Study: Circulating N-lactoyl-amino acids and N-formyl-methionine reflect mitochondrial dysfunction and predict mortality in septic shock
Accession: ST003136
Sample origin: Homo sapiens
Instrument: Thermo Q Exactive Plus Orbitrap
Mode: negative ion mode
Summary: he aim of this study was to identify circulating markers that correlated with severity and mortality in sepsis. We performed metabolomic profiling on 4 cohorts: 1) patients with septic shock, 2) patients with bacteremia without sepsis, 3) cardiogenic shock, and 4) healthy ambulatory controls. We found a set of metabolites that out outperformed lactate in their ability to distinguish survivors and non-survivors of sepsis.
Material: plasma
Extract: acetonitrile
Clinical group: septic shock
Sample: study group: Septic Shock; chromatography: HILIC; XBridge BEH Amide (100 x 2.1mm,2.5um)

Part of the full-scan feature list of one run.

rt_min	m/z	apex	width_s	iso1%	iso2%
4.01	223.040	2.4e5	7	-	-
4.01	685.927	1.4e5	6	-	-
4.01	119.017	1.1e5	15	-	-
4.01	373.116	9.7e4	17	-	-
4.01	178.018	9.1e4	6	-	-
4.01	337.114	7.5e4	6	-	-
4.01	232.976	6.8e4	6	-	-
4.01	127.001	6.6e4	10	-	-
4.03	330.138	6.4e5	10	18	-
4.03	187.072	1.6e5	10	-	-
4.03	245.114	1.3e5	8	-	-
4.03	271.155	1.1e5	12	-	-
4.03	335.135	1.0e5	6	-	-
4.03	354.083	1.0e5	6	-	-
4.03	578.098	9.9e4	5	-	-
4.03	401.026	7.8e4	9	-	-
4.03	259.119	6.0e4	5	-	-
4.05	121.030	7.8e5	9	-	-
4.05	219.068	3.4e5	6	-	-
4.05	447.260	3.3e5	6	-	-
4.05	263.095	2.9e5	5	-	-
4.05	423.169	2.7e5	6	-	-
4.05	523.255	2.4e5	7	-	-
4.05	490.129	2.2e5	4	-	-
4.05	116.051	2.1e5	5	-	-
4.05	307.991	1.3e5	5	-	-
4.05	290.094	8.3e4	5	-	-
4.05	459.145	7.6e4	5	-	-
4.05	757.273	7.3e4	5	-	-
4.05	199.171	6.9e4	12	-	-
4.07	367.105	1.1e6	7	-	-
4.07	388.107	4.9e5	5	-	-
4.07	227.104	4.4e5	6	-	-
4.07	288.986	4.4e5	13	-	-
4.07	261.041	4.2e5	6	-	-
4.07	231.068	4.0e5	5	-	-
4.07	282.990	2.6e5	5	-	-
4.07	175.098	2.4e5	7	-	-
4.07	291.090	2.1e5	5	-	-
4.07	263.038	1.1e5	5	-	-
4.07	149.046	9.6e4	5	-	-
4.09	280.084	1.2e6	6	-	-
4.09	261.008	8.0e5	8	-	-
4.09	147.030	6.5e5	9	-	-
4.09	361.223	2.9e5	5	-	-
4.09	279.087	2.6e5	5	-	-
4.09	491.287	1.9e5	8	-	-
4.09	174.038	1.5e5	15	-	-
4.09	319.000	1.3e5	6	-	-
4.11	196.048	8.4e5	5	-	-
4.11	283.030	7.6e5	8	-	-
4.11	187.033	5.6e5	6	-	-
4.11	192.066	4.8e5	10	-	-
4.11	445.244	4.3e5	5	-	-
4.11	350.001	4.0e5	5	-	-
4.11	370.999	4.0e5	5	-	-
4.11	270.976	2.6e5	9	-	-
4.11	247.063	2.5e5	12	-	-
4.11	125.001	2.5e5	10	-	-
4.11	243.968	2.4e5	9	-	-
4.11	223.083	2.3e5	5	-	-
4.11	144.045	2.2e5	12	-	-
4.11	925.719	2.0e5	10	-	-
4.11	165.069	1.9e5	6	-	-
4.11	261.079	1.5e5	7	-	-
4.13	207.078	7.6e5	9	-	-
4.13	285.146	5.2e5	5	-	-
4.13	233.067	4.8e5	6	-	-
4.13	199.038	3.1e5	5	-	-
4.13	356.099	2.5e5	6	-	-
4.13	146.061	2.1e5	7	-	-
4.15	627.375	5.8e5	8	36	-
4.15	328.151	5.7e5	7	-	-
4.15	114.024	4.6e5	9	-	-
4.15	719.889	4.0e5	6	-	-
4.15	721.886	2.9e5	7	-	-
4.15	391.028	2.3e5	5	-	-
4.17	182.066	9.8e5	8	-	-
4.17	204.048	8.6e5	10	-	-
4.17	217.012	4.3e5	6	-	-
4.19	204.068	1.3e6	9	-	-
4.19	171.027	1.0e6	16	-	-
4.19	90.019	9.3e5	9	-	-
4.19	193.072	8.8e5	6	-	-
4.19	103.006	6.0e5	5	-	-
4.19	280.070	3.8e5	5	-	-
4.21	103.043	7.2e5	7	-	-
4.21	215.054	6.3e5	6	-	-
4.21	313.057	5.3e5	10	-	-
4.21	146.983	4.1e5	9	-	-
4.21	270.008	3.5e5	5	-	-
4.21	221.006	3.4e5	8	-	-
4.21	244.094	3.1e5	5	-	-
4.21	537.235	2.3e5	5	-	-
4.22	388.107	4.5e5	4	-	-
4.22	419.229	3.0e5	8	-	-
4.22	203.072	2.4e5	9	-	-
4.24	190.072	9.3e5	6	-	-
4.24	553.229	8.2e5	6	33	-
4.24	129.019	6.8e5	7	-	-
4.24	116.072	5.6e5	6	-	-
4.24	231.068	4.5e5	5	-	-
4.24	286.062	3.5e5	5	-	-
4.24	215.073	2.8e5	7	-	-
4.24	185.043	2.6e5	8	-	-
4.24	339.166	2.3e5	5	-	-
4.24	362.116	1.7e5	8	-	-
4.24	173.057	1.7e5	6	-	-
4.24	181.051	1.5e5	9	-	-
4.24	122.025	1.1e5	20	-	-
4.24	157.087	1.0e5	49	-	-
4.26	126.905	1.1e6	4	-	-
4.26	833.806	3.9e5	10	-	-
4.26	290.068	1.9e5	5	-	-
4.26	174.017	1.7e5	5	-	-
4.26	143.108	1.4e5	51	-	-
4.26	186.077	1.1e5	5	-	-
4.26	132.092	9.4e4	6	-	-
4.26	212.091	9.4e4	6	-	-
4.26	259.155	9.0e4	6	-	-
4.26	152.035	6.5e4	5	-	-
4.28	865.879	6.1e5	7	31	-
4.28	188.093	5.2e5	6	-	-
4.28	269.055	4.3e5	7	-	-
4.28	253.108	2.7e5	6	-	-
4.28	295.140	2.4e5	5	-	-
4.28	797.829	1.5e5	7	-	-
4.28	859.807	1.0e5	6	-	-
4.28	374.079	8.7e4	7	-	-
4.28	302.055	8.3e4	5	-	-
4.28	818.853	7.6e4	5	-	-
4.28	161.082	7.3e4	10	-	-
4.28	239.129	6.9e4	7	-	-
4.30	135.068	1.1e6	5	-	-
4.30	86.208	4.2e5	6	-	-
4.30	837.845	4.0e5	7	78	15
4.30	91.051	3.2e5	6	-	-
4.30	90.206	2.7e5	5	-	-
4.30	233.078	1.4e5	6	-	-
4.30	421.126	1.4e5	5	-	-
4.30	475.136	1.3e5	4	-	-
4.30	857.850	1.3e5	7	-	-
4.30	126.902	1.2e5	7	-	-
4.30	541.266	1.0e5	12	-	-
4.30	86.207	1.0e5	7	-	-
4.30	143.046	9.6e4	6	-	-
4.30	110.025	7.6e4	46	-	-
4.30	177.128	5.7e4	37	-	-
4.32	227.129	6.3e5	8	16	-
4.32	417.213	4.0e5	11	24	-
4.32	201.088	3.7e5	6	-	-
4.32	165.019	1.3e5	24	-	-
4.32	159.056	1.1e5	12	-	-
4.32	155.035	9.5e4	5	-	-
4.32	289.166	9.2e4	8	-	-
4.32	294.113	8.9e4	6	-	-
4.32	306.058	7.1e4	7	-	-
4.32	592.349	6.7e4	6	-	-
4.34	527.213	5.7e5	7	30	-
4.34	153.031	5.0e5	7	-	-
4.34	251.114	3.7e5	5	-	-
4.34	489.098	1.4e5	6	-	-
4.34	179.524	1.3e5	5	-	-
4.34	327.024	1.2e5	7	-	-
4.34	235.003	1.0e5	5	-	-
4.34	271.130	1.0e5	5	-	-
4.34	244.060	9.0e4	7	-	-
4.34	487.132	8.2e4	5	-	-
4.34	325.066	6.3e4	7	-	-
4.34	203.046	6.3e4	10	-	-
4.36	959.870	6.3e5	7	27	-
4.36	265.044	7.4e4	7	-	-
4.36	309.669	7.0e4	5	-	-
4.36	200.104	6.5e4	7	-	-
4.36	361.072	6.2e4	7	-	-
4.36	199.170	5.8e4	32	-	-
4.38	254.080	1.3e6	6	11	37
4.38	165.077	6.9e5	10	-	-
4.38	316.121	3.7e5	6	-	-
4.38	437.214	2.8e5	5	-	-
4.38	242.049	2.3e5	5	-	-
4.38	613.360	2.1e5	7	30	-
4.38	135.895	2.1e5	20	-	-
4.38	140.010	1.9e5	8	-	-
4.38	170.082	1.7e5	11	-	-
4.38	359.075	1.7e5	8	-	-
4.38	281.099	1.6e5	6	-	-
4.38	376.200	1.4e5	6	59	-
4.38	165.005	1.4e5	7	-	-
4.38	301.021	1.4e5	8	-	-
4.38	429.177	1.3e5	11	-	-
4.38	185.082	1.2e5	6	-	-
4.38	322.077	1.1e5	6	-	-
4.38	276.062	1.1e5	6	-	-
4.38	262.098	9.9e4	7	-	-
4.38	318.029	9.4e4	6	-	-
4.38	348.086	9.2e4	5	-	-
4.38	304.067	8.9e4	10	-	-
4.38	510.230	6.5e4	5	-	-
4.38	266.104	6.0e4	11	-	-
4.38	97.005	5.9e4	7	-	-
4.38	184.013	5.9e4	7	-	-
4.38	315.073	5.7e4	10	-	-
4.40	217.053	1.2e6	10	8	-
4.40	269.140	1.1e6	7	16	-
4.40	158.082	8.4e5	6	-	-
4.40	356.099	6.8e5	6	18	-
4.40	225.113	5.6e5	8	14	-
4.40	244.094	4.2e5	7	-	-
4.40	263.094	4.1e5	7	-	-
4.40	247.063	3.6e5	8	-	-
4.40	207.087	3.3e5	5	-	-
4.40	216.056	3.3e5	11	-	-
4.40	154.062	2.5e5	7	-	-
4.40	115.076	1.6e5	58	-	-
4.40	280.071	1.4e5	8	-	-
4.40	220.062	1.4e5	11	-	-
4.40	240.975	1.4e5	6	-	-
4.40	276.091	1.2e5	12	-	-
4.40	300.040	1.1e5	6	-	-
4.40	139.026	9.5e4	8	-	-
4.40	127.040	9.4e4	7	-	-
4.40	528.163	7.4e4	6	-	-
4.40	137.892	7.3e4	17	-	-
4.40	415.198	7.3e4	17	-	-
4.40	370.067	7.1e4	5	-	-
4.40	219.124	6.9e4	7	-	-
4.40	96.021	6.3e4	8	-	-
4.42	303.072	9.4e5	6	13	-
4.42	245.084	4.6e5	5	-	-
4.42	144.030	4.2e5	10	-	-
4.42	155.108	2.1e5	6	-	-
4.42	252.065	2.1e5	10	-	-
4.42	244.088	1.2e5	5	-	-
4.42	246.067	9.2e4	6	-	-
4.42	289.070	6.8e4	5	-	-
4.42	176.994	5.6e4	5	-	-
4.42	322.016	5.5e4	5	-	-
4.44	160.061	1.2e6	4	-	-
4.44	233.026	5.6e5	6	-	-
4.44	92.928	4.7e5	12	-	-
4.44	94.925	3.3e5	12	-	-
4.44	229.048	2.1e5	6	-	-
4.44	235.023	2.0e5	6	-	-
4.44	174.077	1.7e5	12	-	-
4.44	262.076	1.6e5	5	-	-
4.44	197.049	1.5e5	6	-	-
4.44	150.023	1.3e5	5	-	-
4.44	295.066	1.3e5	5	-	-
4.44	195.063	1.0e5	5	-	-
4.44	156.067	9.6e4	7	-	-
4.44	175.098	8.1e4	8	-	-
4.44	273.038	7.2e4	8	-	-
4.44	194.906	7.1e4	17	-	-
4.44	128.072	7.0e4	10	-	-
4.44	459.224	6.3e4	5	-	-
4.44	208.935	5.8e4	11	-	-
4.44	313.070	5.5e4	10	-	-
4.46	267.124	1.0e6	8	17	-
4.46	85.005	7.9e5	77	-	-
4.46	257.140	3.8e5	8	-	-
4.46	124.002	2.2e5	75	-	-
4.46	172.062	2.1e5	5	-	-
4.46	309.086	1.5e5	6	-	-
4.46	223.098	1.5e5	8	-	-
4.46	250.075	1.4e5	12	-	-
4.46	249.113	1.2e5	5	-	-
4.46	118.970	9.8e4	18	-	-
4.46	277.083	8.0e4	6	-	-
4.46	257.044	7.5e4	12	-	-
4.46	235.082	7.2e4	14	-	-
4.46	247.082	6.8e4	5	-	-
4.46	119.947	5.9e4	8	-	-
4.48	181.037	7.7e5	10	8	-
4.48	258.079	4.4e5	5	-	-
4.48	219.078	3.6e5	7	-	-
4.48	116.972	2.5e5	18	-	-
4.48	301.057	2.0e5	6	-	-
4.48	406.045	1.6e5	7	-	-
4.48	257.083	1.3e5	4	-	-
4.48	336.061	7.4e4	5	-	-
4.48	300.084	6.1e4	5	-	-
4.48	182.045	5.9e4	13	-	-
4.50	83.025	9.7e5	30	-	-
4.50	248.083	8.7e5	6	-	-
4.50	98.025	5.7e5	16	-	-
4.50	252.089	4.5e5	6	-	-
4.50	490.129	3.5e5	8	26	-
4.50	309.100	3.3e5	8	-	-
4.50	536.135	2.7e5	10	35	-
4.50	218.020	2.5e5	5	-	-
4.50	255.035	2.3e5	8	-	-
4.50	152.996	1.9e5	6	-	-
4.50	381.152	1.8e5	5	-	-
4.50	320.116	1.6e5	6	-	-
4.50	446.093	1.4e5	6	-	-
4.50	98.949	1.4e5	23	-	-
4.50	231.099	1.2e5	6	-	-
4.50	270.135	1.2e5	11	-	-
4.50	220.083	1.2e5	10	-	-
4.50	211.098	1.2e5	11	-	-
4.50	215.129	1.1e5	11	-	-
4.50	251.093	1.0e5	7	-	-
4.50	308.104	9.6e4	7	-	-
4.50	241.093	9.4e4	7	-	-
4.50	220.017	8.5e4	5	-	-
4.50	250.987	8.1e4	7	-	-
4.50	308.117	7.7e4	6	-	-
4.50	632.151	6.3e4	7	-	-
4.50	261.056	6.1e4	11	-	-
4.50	271.059	6.0e4	7	-	-
4.50	584.145	5.6e4	6	-	-
4.52	133.051	1.3e6	7	-	-
4.52	82.954	9.6e5	14	-	-
4.52	310.120	7.3e5	5	-	-
4.52	211.082	7.1e5	7	-	-
4.52	339.110	4.7e5	7	-	-
4.52	116.929	3.6e5	14	-	-
4.52	84.951	3.3e5	14	-	-
4.52	283.078	3.3e5	8	-	-
4.52	293.105	2.9e5	5	-	-
4.52	100.077	2.8e5	5	-	-
4.52	317.052	2.8e5	5	-	-
4.52	380.137	2.4e5	6	-	-
4.52	204.088	2.3e5	5	-	-
4.52	606.127	1.9e5	7	31	32
4.52	194.067	1.3e5	7	-	-
4.52	338.114	1.1e5	10	-	-
4.52	180.044	1.1e5	5	-	-
4.52	372.113	1.0e5	13	-	-
4.52	191.093	8.1e4	7	-	-
4.52	304.044	7.9e4	7	-	-
4.52	287.054	7.5e4	6	-	-
4.52	171.139	7.5e4	49	-	-
4.52	257.115	6.8e4	5	-	-
4.52	254.039	6.6e4	7	-	-
4.52	306.102	6.2e4	6	-	-
4.52	437.100	5.8e4	7	-	-
4.52	219.039	5.7e4	5	-	-
4.52	223.020	5.6e4	19	-	-
4.54	197.808	1.1e6	6	-	-
4.54	74.025	5.5e5	10	-	-
4.54	176.057	5.3e5	5	17	-
4.54	102.056	4.6e5	6	-	-
4.54	201.054	2.0e5	5	-	-
4.54	126.056	2.0e5	7	-	-
4.54	233.057	1.1e5	7	-	-
4.54	243.099	9.6e4	5	-	-
4.54	325.131	9.2e4	5	-	-
4.54	113.061	5.7e4	23	-	-
4.56	304.085	1.1e6	6	13	-
4.56	279.089	9.5e5	5	12	-
4.56	142.051	7.5e5	6	-	-
4.56	235.063	6.1e5	5	-	-
4.56	175.061	6.0e5	18	9	15
4.56	150.040	3.9e5	8	-	-
4.56	159.011	3.5e5	5	-	-
4.56	282.006	2.6e5	8	-	-
4.56	278.093	2.6e5	5	-	-
4.56	162.023	2.5e5	6	-	-
4.56	278.071	2.2e5	5	-	-
4.56	194.046	2.1e5	11	-	-
4.56	294.102	1.9e5	6	-	-
4.56	120.997	1.6e5	5	-	-
4.56	230.047	1.5e5	7	-	-
4.56	237.076	1.2e5	8	-	-
4.56	185.013	1.1e5	5	-	-
4.56	285.062	1.1e5	7	-	-
4.56	382.153	1.0e5	7	-	-
4.56	199.018	9.6e4	6	-	-
4.56	215.104	9.4e4	6	-	-
4.56	318.101	7.9e4	14	-	-
4.56	506.124	7.9e4	8	-	-
4.56	206.002	7.7e4	6	-	-
4.56	300.112	6.6e4	7	-	-
4.56	263.058	5.7e4	11	-	-
4.58	198.023	1.0e6	6	-	-
4.58	82.030	9.7e5	8	5	-
4.58	77.021	8.4e5	6	-	-
4.58	173.026	6.4e5	7	-	-
4.58	365.120	6.2e5	5	15	-
4.58	222.098	5.7e5	7	-	-
4.58	367.136	5.6e5	6	-	-
4.58	136.077	5.5e5	8	10	-
4.58	217.053	4.4e5	6	-	-
4.58	179.021	3.9e5	6	-	-
4.58	159.030	3.5e5	6	-	-
4.58	203.037	3.3e5	5	-	-
4.58	271.155	3.3e5	6	-	-
4.58	289.068	3.1e5	4	-	-
4.58	239.093	2.5e5	6	-	-
4.58	173.057	2.4e5	11	-	-
4.58	201.989	2.3e5	6	-	-
4.58	100.041	1.9e5	11	-	-
4.58	282.073	1.7e5	5	-	-
4.58	253.047	1.7e5	5	-	-
4.58	172.030	1.7e5	6	-	-
4.58	161.023	1.5e5	5	-	-
4.58	175.039	1.4e5	6	-	-
4.58	363.043	1.3e5	7	-	-
